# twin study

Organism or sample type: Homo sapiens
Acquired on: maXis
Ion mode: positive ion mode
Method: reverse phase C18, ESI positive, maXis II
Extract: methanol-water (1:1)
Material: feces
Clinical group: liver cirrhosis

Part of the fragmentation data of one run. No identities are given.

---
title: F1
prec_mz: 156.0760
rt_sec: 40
peak_mz: [113.0572, 124.0455, 125.0020, 128.0693, 130.1044, 131.0520, 131.9861, 132.9684, 141.0501, 156.0746]
RelativeIntensity: [10, 7, 24, 12, 10, 6, 6, 6, 5, 100]

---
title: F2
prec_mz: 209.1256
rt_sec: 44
peak_mz: [84.0805, 90.9457, 110.0727, 143.9866, 144.0438, 162.0488, 172.0173, 174.9852, 175.9824, 190.0453, 207.0529, 209.1290]
RelativeIntensity: [10, 11, 8, 7, 9, 16, 9, 8, 12, 12, 11, 100]

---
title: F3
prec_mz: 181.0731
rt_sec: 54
peak_mz: [97.1004, 108.0470, 113.9644, 124.0382, 129.0961, 134.0692, 141.9622, 154.1198, 159.9751, 163.1403, 164.1504, 166.0607]
RelativeIntensity: [32, 85, 51, 56, 54, 51, 100, 44, 78, 37, 51, 93]

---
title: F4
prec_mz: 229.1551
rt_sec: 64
peak_mz: [86.0962, 87.0964, 116.0686, 128.9612, 135.9450, 138.0891, 147.1224, 158.0428, 169.0182, 175.0326, 186.9534, 189.0532, 189.1312, 189.9955, 204.0168, 204.9669, 208.0601, 213.1391, 222.0626, 229.1563]
RelativeIntensity: [41, 6, 52, 5, 4, 4, 6, 4, 4, 5, 8, 4, 4, 5, 4, 10, 4, 3, 4, 100]

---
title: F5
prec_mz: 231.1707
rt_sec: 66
peak_mz: [86.0948, 87.0930, 101.0588, 116.0724, 117.0767, 125.9566, 128.9854, 132.0990, 140.0351, 140.9837, 149.0117, 159.0011, 159.0247, 160.0428, 167.0509, 180.1009, 181.0635, 185.1669, 191.9343, 205.1378, 212.9779, 213.0159, 213.0564, 217.1065, 219.0756, 219.2118, 229.1553, 231.1733]
RelativeIntensity: [4, 4, 5, 5, 7, 7, 6, 9, 6, 6, 4, 7, 4, 3, 6, 9, 4, 20, 4, 6, 5, 5, 6, 5, 7, 5, 16, 100]

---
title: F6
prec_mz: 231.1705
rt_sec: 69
peak_mz: [83.0421, 86.1000, 119.0798, 132.0564, 132.1058, 133.1042, 143.9934, 158.1125, 161.9723, 185.1609, 187.1403, 188.1230, 203.0580, 213.1649, 215.1393, 221.9184, 229.1566, 231.1677]
RelativeIntensity: [8, 18, 8, 11, 23, 9, 15, 8, 8, 27, 7, 11, 7, 18, 13, 6, 5, 100]

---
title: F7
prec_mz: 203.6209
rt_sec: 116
peak_mz: [84.0789, 85.0852, 91.0223, 91.0523, 110.0972, 116.0741, 117.0713, 132.0909, 181.1186, 201.1267]
RelativeIntensity: [82, 23, 7, 100, 13, 42, 17, 11, 9, 7]

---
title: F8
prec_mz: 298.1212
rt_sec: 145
peak_mz: [81.0976, 82.0634, 105.0634, 112.1127, 113.0106, 113.1105, 123.1177, 125.0135, 130.1233, 141.0122, 152.1033, 168.0831, 168.9959, 175.1200, 193.1322, 216.1339, 224.0562, 236.1590, 238.1223, 246.0884, 252.1206, 255.0129, 255.1475, 259.1010, 264.1119, 274.1190, 280.1089, 298.1213]
RelativeIntensity: [10, 5, 5, 8, 6, 4, 8, 6, 6, 8, 4, 6, 6, 9, 5, 9, 7, 4, 6, 6, 9, 5, 7, 4, 4, 5, 12, 100]

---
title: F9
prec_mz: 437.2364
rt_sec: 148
peak_mz: [84.0791, 85.0289, 86.0937, 96.0760, 116.0680, 121.0879, 133.0797, 134.0937, 136.0737, 145.0629, 146.0600, 156.0734, 158.0131, 165.0479, 180.1053, 188.0679, 196.1406, 217.0280, 227.1026, 245.1151, 249.1624, 254.0495, 272.0743, 331.1347, 381.1388, 405.3016, 425.6986, 437.2423]
RelativeIntensity: [14, 12, 26, 9, 16, 15, 9, 11, 20, 11, 14, 11, 10, 11, 11, 9, 10, 10, 10, 10, 10, 10, 12, 12, 10, 12, 15, 100]

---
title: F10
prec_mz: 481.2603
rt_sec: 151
peak_mz: [83.0643, 84.0793, 87.0451, 93.0434, 120.0456, 120.0818, 122.0944, 130.0881, 136.0753, 144.0786, 153.0492, 169.1080, 202.0960, 209.0231, 244.1099, 252.1195, 265.1639, 267.1478, 276.1636, 305.1251, 318.0660, 336.2691, 368.6988, 373.7029, 415.1570, 443.6823, 479.1947, 481.2603]
RelativeIntensity: [13, 10, 9, 9, 15, 23, 10, 10, 15, 11, 11, 9, 10, 11, 12, 11, 13, 12, 10, 12, 9, 10, 12, 12, 10, 13, 13, 100]

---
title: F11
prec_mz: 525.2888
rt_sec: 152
peak_mz: [86.0950, 87.0557, 87.0925, 129.0647, 148.0724, 148.1098, 151.1214, 159.0111, 182.0831, 192.0270, 207.0415, 208.1040, 217.0914, 266.0800, 273.1048, 279.1363, 287.1839, 320.1660, 324.1396, 364.1416, 380.1910, 413.7374, 428.2431, 449.2967, 456.1250, 480.2652, 511.9817, 525.2846]
RelativeIntensity: [15, 6, 5, 5, 6, 5, 5, 5, 11, 6, 11, 5, 5, 10, 5, 6, 6, 6, 6, 5, 6, 5, 7, 6, 5, 6, 6, 100]

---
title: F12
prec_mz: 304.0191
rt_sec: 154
peak_mz: [113.0173, 120.0793, 136.0214, 136.0762, 137.0223, 138.0369, 141.0102, 143.0096, 145.1024, 161.0266, 169.0058, 171.0021, 187.0182, 189.0181, 190.1231, 200.0412, 218.1237, 244.0855, 247.2393, 267.1661, 285.1662, 292.1370, 293.1963, 302.0723, 302.1357, 304.0198]
RelativeIntensity: [2, 2, 26, 1, 2, 2, 4, 2, 1, 1, 12, 4, 2, 1, 1, 1, 1, 1, 1, 1, 2, 1, 1, 1, 2, 100]

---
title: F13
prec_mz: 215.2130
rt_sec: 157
peak_mz: [86.0984, 103.1185, 163.1509, 169.0302, 173.0727, 197.1170, 198.1852, 199.1826, 215.2133]
RelativeIntensity: [8, 11, 10, 12, 8, 9, 22, 10, 100]

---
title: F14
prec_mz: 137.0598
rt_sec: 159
peak_mz: [91.0534]
RelativeIntensity: [100]

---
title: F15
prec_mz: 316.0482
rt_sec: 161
peak_mz: [113.0145, 115.0115, 125.0136, 127.0120, 128.1043, 133.0612, 140.0269, 141.0095, 141.0667, 142.0144, 143.0086, 152.0268, 154.0222, 169.0052, 170.0076, 170.0343, 171.0032, 172.0310, 187.0583, 198.0323, 199.0327, 199.0581, 200.0276, 201.0370, 214.0707, 216.0816, 256.1913, 281.1172]
RelativeIntensity: [8, 5, 15, 3, 3, 4, 5, 13, 4, 5, 13, 40, 12, 49, 4, 15, 11, 7, 7, 100, 9, 7, 37, 9, 3, 5, 3, 3]

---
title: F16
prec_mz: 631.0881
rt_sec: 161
peak_mz: [125.0145, 141.0096, 152.0267, 154.0222, 155.0847, 169.0051, 170.0358, 171.0041, 175.0614, 182.0988, 187.0578, 198.0322, 199.0318, 200.0288, 215.0786, 216.0843, 384.0812, 385.0832, 386.0981, 387.0998, 388.0948, 416.0486, 434.0666, 435.0641, 436.0607, 437.0653, 583.1136, 631.0866]
RelativeIntensity: [19, 21, 34, 14, 8, 58, 18, 12, 7, 13, 8, 77, 10, 20, 7, 9, 17, 6, 100, 20, 23, 8, 40, 11, 21, 8, 6, 8]

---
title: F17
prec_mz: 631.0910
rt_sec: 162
peak_mz: [113.0146, 125.0150, 140.0249, 141.0090, 152.0277, 154.0224, 169.0041, 170.0094, 170.0362, 171.0035, 180.0815, 182.0973, 185.0420, 187.0560, 198.0311, 199.0332, 200.0313, 216.0837, 384.0854, 385.0882, 386.0995, 387.1010, 388.0904, 389.0948, 416.0486, 434.0677, 435.0663, 436.0606]
RelativeIntensity: [6, 16, 7, 20, 29, 10, 37, 7, 12, 13, 7, 7, 7, 8, 85, 11, 15, 8, 23, 14, 100, 22, 24, 7, 10, 42, 9, 15]

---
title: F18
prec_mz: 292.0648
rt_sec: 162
peak_mz: [113.0143, 125.0147, 127.0107, 140.0248, 141.0096, 142.0139, 143.0060, 152.0254, 153.0282, 154.0231, 155.0857, 169.0044, 170.0110, 170.0361, 171.0023, 172.0351, 189.0722, 198.0319, 199.0338, 200.0288, 201.0331, 216.0826, 218.0994]
RelativeIntensity: [6, 9, 4, 3, 15, 2, 4, 32, 3, 9, 3, 43, 5, 13, 16, 6, 2, 100, 8, 22, 4, 5, 2]

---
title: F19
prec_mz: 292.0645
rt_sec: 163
peak_mz: [113.0139, 115.0500, 125.0150, 140.0233, 141.0103, 143.0069, 143.0838, 152.0258, 154.0235, 155.0884, 167.0861, 169.0040, 170.0078, 170.0367, 171.0010, 171.0290, 172.0346, 175.0634, 184.1093, 188.0156, 189.0683, 194.1193, 198.0324, 199.0392, 200.0292, 216.0845, 218.0991, 292.0617]
RelativeIntensity: [4, 3, 12, 3, 17, 5, 3, 33, 8, 3, 4, 52, 8, 15, 18, 3, 4, 3, 4, 4, 3, 4, 100, 13, 32, 5, 3, 3]

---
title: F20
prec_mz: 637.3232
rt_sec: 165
peak_mz: [120.0794, 129.0645, 132.0779, 136.0785, 182.1077, 183.0684, 211.1230, 223.1226, 224.1260, 225.1400, 269.1400, 270.1312, 271.1415, 283.1092, 284.1520, 299.1684, 305.1439, 328.1350, 329.1491, 330.1497, 343.1634, 344.1756, 345.1812, 415.8692, 469.2588, 512.2496, 608.5452, 637.3320]
RelativeIntensity: [6, 9, 8, 9, 6, 6, 10, 7, 8, 10, 7, 12, 20, 7, 7, 6, 6, 6, 9, 6, 65, 100, 33, 7, 7, 11, 6, 51]

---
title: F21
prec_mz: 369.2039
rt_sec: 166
peak_mz: [138.0534, 144.1058, 166.0851, 169.0102, 174.0925, 180.0589, 180.0957, 181.0506, 199.0598, 204.1057, 206.0385, 208.1021, 209.0851, 226.1085, 244.1156, 245.1106, 279.1708, 291.1022, 297.1020, 304.2353, 347.7224, 350.2155, 350.2470, 352.1985, 353.8166, 355.1138, 367.0666, 367.2029]
RelativeIntensity: [9, 14, 11, 10, 10, 11, 12, 16, 35, 11, 9, 64, 10, 100, 10, 9, 11, 14, 13, 11, 16, 12, 14, 10, 13, 11, 14, 34]

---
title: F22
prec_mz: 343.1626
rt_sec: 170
peak_mz: [81.0677, 82.0240, 93.0677, 95.0873, 97.1043, 98.0943, 112.0819, 119.0480, 123.0455, 146.0587, 155.0122, 159.0792, 160.1317, 224.1648, 250.1069, 253.0251, 253.1466, 256.1314, 267.1284, 277.1351, 281.1164, 285.0628, 310.1544, 315.1522, 316.0509, 324.1007, 341.1761, 343.1635]
RelativeIntensity: [9, 6, 8, 9, 12, 11, 8, 8, 10, 8, 10, 10, 8, 8, 8, 7, 8, 9, 9, 10, 7, 9, 7, 12, 6, 8, 7, 100]

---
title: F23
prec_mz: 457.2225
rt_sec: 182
peak_mz: [95.0472, 106.0685, 110.0702, 128.0569, 130.0672, 133.1009, 157.1055, 169.0988, 171.0824, 179.0813, 211.1116, 227.1779, 230.0385, 277.1615, 279.1024, 281.1116, 291.1384, 351.1964, 369.6675, 377.7695, 382.1661, 395.2245, 414.0703, 438.0689, 439.2137, 454.3222, 455.3380, 457.2255]
RelativeIntensity: [31, 12, 16, 16, 14, 14, 25, 16, 18, 18, 13, 26, 12, 13, 14, 13, 13, 35, 12, 13, 17, 15, 25, 29, 23, 15, 14, 100]

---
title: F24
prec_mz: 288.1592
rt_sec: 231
peak_mz: [81.0677, 86.1019, 103.0527, 108.0839, 112.0632, 115.0518, 122.0994, 129.0687, 131.0476, 132.0508, 135.0438, 143.0489, 152.1010, 161.0598, 171.0294, 171.0505, 172.0445, 173.0601, 201.0527, 252.1169, 255.2292, 257.1346, 267.1551, 268.2028, 282.9343, 286.0922, 286.1446, 288.1624]
RelativeIntensity: [12, 13, 23, 10, 17, 27, 8, 11, 33, 8, 9, 11, 15, 17, 6, 10, 12, 20, 55, 14, 6, 14, 14, 6, 12, 9, 16, 100]

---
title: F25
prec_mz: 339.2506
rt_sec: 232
peak_mz: [154.9382, 188.0971, 213.1708, 214.1809, 267.1452, 296.1355, 297.2126, 297.2359, 298.1550, 299.0723, 300.0483, 321.2479, 337.0883, 337.1661, 339.2503]
RelativeIntensity: [7, 3, 4, 7, 4, 7, 4, 6, 7, 7, 5, 7, 18, 6, 100]

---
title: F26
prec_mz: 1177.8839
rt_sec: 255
peak_mz: [135.1145, 147.1177, 149.1306, 161.1315, 175.1473, 195.1377, 215.1794, 221.1525, 247.1685, 261.1821, 275.2011, 321.2550, 339.2673, 355.2668, 357.2790, 358.2822, 375.2895, 376.2921, 767.5828, 768.5833, 785.5942, 786.5951, 787.5991]
RelativeIntensity: [2, 2, 4, 3, 2, 3, 5, 3, 3, 3, 3, 2, 7, 2, 100, 18, 9, 2, 3, 3, 46, 21, 6]

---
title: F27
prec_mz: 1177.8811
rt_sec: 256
peak_mz: [121.0985, 133.1018, 135.1187, 191.1475, 195.1364, 201.1572, 211.1571, 215.1830, 221.1533, 227.1208, 248.1732, 275.1978, 313.0819, 339.2698, 355.2627, 357.2787, 357.3228, 358.2816, 359.2798, 375.2870, 428.2235, 528.2391, 767.5731, 783.5639, 784.5771, 785.5355, 785.5932, 786.6115]
RelativeIntensity: [5, 4, 12, 5, 7, 7, 5, 9, 6, 5, 5, 8, 5, 10, 7, 100, 6, 15, 9, 21, 5, 5, 12, 6, 16, 13, 54, 15]

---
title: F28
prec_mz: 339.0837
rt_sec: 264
peak_mz: [95.0865, 126.0386, 140.0641, 158.0610, 160.0433, 162.0326, 163.0279, 167.9928, 174.9592, 180.0479, 186.0551, 187.0618, 187.0917, 190.0302, 191.0089, 191.0399, 192.0467, 215.0248, 222.0029, 222.0422, 230.1081, 256.9493, 261.0957, 289.2547, 314.9505, 331.8392, 337.1038, 339.0853]
RelativeIntensity: [5, 6, 7, 7, 52, 5, 5, 6, 8, 4, 68, 8, 5, 42, 6, 7, 6, 5, 5, 5, 10, 4, 6, 4, 6, 6, 25, 100]

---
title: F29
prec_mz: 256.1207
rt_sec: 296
peak_mz: [86.1000, 118.0535, 174.0696, 179.0633, 180.0698, 181.0774, 182.0868, 188.0856, 194.0699, 195.0968, 196.0998, 197.1074, 203.1031, 205.1042, 207.0992, 208.0941, 209.0879, 209.1083, 215.1068, 216.1185, 217.1037, 224.1120, 226.1116, 227.1140, 232.9988, 233.1199, 238.1082, 256.1230]
RelativeIntensity: [2, 2, 3, 4, 2, 4, 2, 5, 2, 4, 23, 4, 6, 12, 3, 4, 2, 2, 48, 19, 32, 12, 100, 3, 3, 10, 25, 13]

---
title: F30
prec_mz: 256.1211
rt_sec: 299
peak_mz: [133.0712, 156.0796, 167.0603, 176.0884, 180.0780, 181.0773, 182.0919, 189.0750, 189.0928, 190.1085, 196.0996, 202.0870, 203.1055, 204.1133, 205.1038, 206.1136, 212.1193, 215.1111, 216.1129, 217.1063, 218.0196, 222.0984, 224.1154, 226.1119, 237.9807, 238.1074, 246.1082, 256.1198]
RelativeIntensity: [6, 7, 6, 7, 6, 9, 8, 8, 10, 5, 9, 7, 22, 7, 7, 7, 8, 34, 10, 17, 5, 5, 8, 100, 5, 13, 6, 5]

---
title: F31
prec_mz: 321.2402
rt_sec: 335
peak_mz: [121.0973, 143.1019, 177.0101, 250.0150, 264.2462, 319.2091, 319.2612, 321.2430]
RelativeIntensity: [8, 9, 5, 6, 9, 16, 4, 100]

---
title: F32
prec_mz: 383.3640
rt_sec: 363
peak_mz: [86.0977, 107.0031, 128.1035, 145.0775, 145.1351, 177.0896, 193.0857, 205.0808, 231.1741, 303.1975, 326.2055, 383.3648]
RelativeIntensity: [22, 7, 12, 10, 100, 9, 8, 6, 10, 7, 11, 71]

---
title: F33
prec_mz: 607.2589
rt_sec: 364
peak_mz: [169.0002, 248.0931, 261.2206, 309.1215, 323.1405, 335.2117, 346.1331, 369.2598, 372.1501, 374.1537, 375.1518, 387.1889, 388.1364, 390.1797, 403.1898, 410.1680, 417.1705, 418.2339, 430.2122, 432.1904, 447.2211, 450.2079, 459.2296, 474.2145, 475.1826, 505.2185, 519.2195, 607.2568]
RelativeIntensity: [14, 14, 13, 18, 13, 13, 14, 16, 12, 12, 16, 12, 13, 17, 15, 12, 18, 15, 18, 22, 20, 15, 18, 20, 13, 36, 24, 100]

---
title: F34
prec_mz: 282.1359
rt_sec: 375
peak_mz: [152.0573, 167.1405, 184.0618, 187.0863, 193.0829, 200.0774, 201.0908, 220.0948, 222.1158, 229.1225, 233.1058, 236.2991, 241.1257, 241.2527, 241.8717, 242.1320, 243.1206, 248.0764, 250.1275, 251.1397, 251.1999, 252.1256, 253.1316, 264.1237, 265.1530, 265.2487, 280.2320, 282.1386]
RelativeIntensity: [4, 4, 3, 4, 4, 3, 3, 5, 6, 15, 4, 4, 28, 5, 4, 11, 16, 3, 6, 5, 4, 100, 8, 31, 4, 5, 3, 59]

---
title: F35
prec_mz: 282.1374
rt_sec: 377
peak_mz: [180.0769, 192.0727, 194.0863, 199.0742, 206.0824, 207.0912, 209.1113, 212.0959, 214.1003, 222.1130, 223.1218, 227.1010, 229.1248, 231.1199, 233.1017, 235.1114, 241.1234, 242.1314, 243.1213, 244.1223, 250.1292, 252.1260, 252.2982, 253.1274, 259.1321, 264.1243, 269.1094, 282.1351]
RelativeIntensity: [3, 3, 3, 3, 6, 6, 3, 3, 9, 16, 6, 2, 10, 8, 4, 3, 21, 13, 11, 3, 5, 100, 3, 6, 6, 22, 3, 40]

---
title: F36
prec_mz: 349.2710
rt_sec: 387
peak_mz: [189.1495, 243.1100, 347.2284, 349.2687]
RelativeIntensity: [12, 5, 11, 100]

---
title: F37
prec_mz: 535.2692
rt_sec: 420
peak_mz: [389.1728, 390.1646, 390.1903, 391.1846, 403.1894, 404.1938, 405.2053, 406.2155, 417.2046, 418.2188, 419.2219, 420.2263, 421.2582, 433.2264, 434.2068, 434.2411, 435.2563, 436.2562, 446.2066, 447.2216, 448.2221, 449.2326, 450.2328, 463.2830, 464.2885, 507.2733, 509.2954, 535.2684]
RelativeIntensity: [8, 7, 9, 7, 12, 22, 17, 8, 10, 9, 36, 12, 7, 12, 7, 18, 18, 12, 6, 17, 11, 10, 7, 8, 7, 11, 7, 100]

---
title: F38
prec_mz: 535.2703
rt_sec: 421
peak_mz: [142.0258, 151.0859, 254.1062, 389.1668, 390.1816, 391.2015, 402.1967, 404.1978, 405.2124, 406.2161, 407.2229, 419.2212, 432.1891, 433.2352, 434.2431, 436.2605, 437.2795, 447.2192, 448.2230, 449.2165, 463.1961, 464.2867, 473.2385, 478.2403, 507.2741, 508.2859, 520.2463, 535.2699]
RelativeIntensity: [6, 5, 5, 6, 7, 6, 8, 14, 9, 11, 7, 20, 15, 14, 9, 11, 6, 19, 10, 6, 5, 6, 5, 5, 5, 6, 7, 100]

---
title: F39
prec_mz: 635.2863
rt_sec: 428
peak_mz: [373.1535, 403.1906, 404.1904, 405.2063, 417.1812, 419.2270, 420.2260, 431.1892, 432.1904, 444.1945, 445.2033, 446.2056, 447.2169, 461.1927, 471.1601, 473.1968, 474.2124, 475.2150, 476.2063, 486.2094, 487.2162, 533.2250, 547.2183, 547.2721, 561.2383, 575.2701, 576.2745, 635.2856]
RelativeIntensity: [5, 9, 6, 9, 9, 8, 6, 12, 14, 5, 6, 10, 14, 7, 5, 6, 8, 11, 7, 5, 5, 6, 8, 17, 5, 23, 7, 100]

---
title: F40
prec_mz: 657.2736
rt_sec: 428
peak_mz: [191.0715, 222.0763, 225.0583, 247.1227, 269.2509, 283.2638, 284.2714, 300.2266, 307.2583, 311.2998, 349.2722, 353.1508, 354.1906, 376.1665, 457.1102, 473.9768, 541.3614, 554.2492, 574.8819, 600.4177, 611.5402, 653.4969, 654.2891, 654.9224, 657.2683]
RelativeIntensity: [10, 6, 13, 9, 8, 9, 21, 13, 12, 8, 24, 7, 7, 6, 8, 8, 7, 9, 13, 5, 11, 9, 6, 5, 100]

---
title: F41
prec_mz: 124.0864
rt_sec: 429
peak_mz: [90.9353, 91.9486, 107.0582, 124.0850]
RelativeIntensity: [8, 5, 5, 100]

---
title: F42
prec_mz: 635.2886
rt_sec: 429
peak_mz: [206.0830, 255.1169, 387.1591, 389.1840, 390.1766, 403.2077, 416.1672, 417.1755, 417.2018, 419.2369, 431.2263, 432.1861, 445.2097, 446.1886, 447.2199, 461.2095, 462.1279, 474.2079, 519.2378, 547.2600, 548.2597, 548.4030, 561.2517, 575.1689, 575.2621, 576.2723, 607.2892, 635.2875]
RelativeIntensity: [10, 6, 6, 22, 12, 7, 19, 10, 16, 7, 12, 17, 7, 6, 14, 9, 8, 8, 7, 14, 6, 7, 6, 6, 28, 18, 12, 100]

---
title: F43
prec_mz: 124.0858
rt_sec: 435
peak_mz: [101.9341, 124.0852]
RelativeIntensity: [4, 100]

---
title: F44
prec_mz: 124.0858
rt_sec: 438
peak_mz: [83.0602, 116.9705, 124.0878]
RelativeIntensity: [10, 7, 100]

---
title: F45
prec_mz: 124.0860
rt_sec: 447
peak_mz: [83.0671, 124.0842]
RelativeIntensity: [7, 100]

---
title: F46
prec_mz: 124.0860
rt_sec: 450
peak_mz: [84.9389, 124.0875]
RelativeIntensity: [5, 100]

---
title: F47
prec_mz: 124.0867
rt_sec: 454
peak_mz: [108.0392, 124.0864]
RelativeIntensity: [6, 100]

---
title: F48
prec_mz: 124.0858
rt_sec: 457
peak_mz: [109.0720, 124.0871]
RelativeIntensity: [5, 100]

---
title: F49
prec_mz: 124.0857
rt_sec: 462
peak_mz: [83.0589, 124.0866]
RelativeIntensity: [5, 100]

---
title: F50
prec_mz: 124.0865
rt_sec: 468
peak_mz: [108.0666, 124.0856]
RelativeIntensity: [7, 100]

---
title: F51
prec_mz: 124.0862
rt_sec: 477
peak_mz: [123.0569, 123.0895, 124.0403, 124.0860]
RelativeIntensity: [9, 15, 17, 100]
